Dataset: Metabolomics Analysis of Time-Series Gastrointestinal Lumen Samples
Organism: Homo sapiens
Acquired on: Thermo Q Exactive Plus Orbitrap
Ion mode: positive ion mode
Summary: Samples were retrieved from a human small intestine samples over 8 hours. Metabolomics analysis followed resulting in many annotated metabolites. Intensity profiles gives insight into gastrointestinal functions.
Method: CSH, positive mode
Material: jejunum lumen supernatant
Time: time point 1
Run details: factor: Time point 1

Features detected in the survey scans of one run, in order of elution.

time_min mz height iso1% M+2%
2.36 469.2791 3.2e5 22 -
2.37 438.3804 3.0e5 30 -
2.38 159.0271 7.6e4 - -
2.39 394.3540 1.5e5 - -
2.39 214.0608 7.8e4 - -
2.40 256.2642 1.1e5 - -
2.40 358.3690 7.7e4 - -
2.41 214.0294 2.0e5 - -
2.44 302.3066 8.4e4 - -
2.44 243.2441 7.4e4 - -
2.45 198.1773 2.0e5 - -
2.46 416.3750 1.4e5 - -
2.46 213.2284 1.3e5 - -
2.46 214.9577 1.3e5 - -
2.47 369.3853 2.0e5 29 -
2.47 217.1056 8.8e4 - -
2.47 270.2803 8.3e4 - -
2.48 504.3912 7.3e4 - -
2.49 144.9828 2.5e5 - -
2.49 385.3804 9.7e4 - -
2.49 481.3154 8.8e4 - -
2.49 196.1564 7.7e4 - -
2.50 214.0712 2.7e5 - -
2.50 214.1128 1.3e5 - -
2.50 215.1056 9.5e4 - -
2.50 164.1370 8.3e4 - -
2.50 218.1522 7.7e4 - -
2.50 196.1843 7.3e4 - -
2.51 214.0644 8.6e4 - -
2.51 301.1955 8.3e4 - -
2.51 196.1207 9.1e4 - -
2.53 210.0591 1.0e5 - -
2.54 278.8943 2.3e5 - -
2.55 214.0305 3.7e5 - -
2.55 388.3436 9.8e4 - -
2.55 196.2196 9.3e4 - -
2.55 283.2645 1.0e5 - -
2.55 210.9070 7.4e4 - -
2.57 312.3635 2.7e5 29 -
2.57 337.3090 2.5e5 13 -
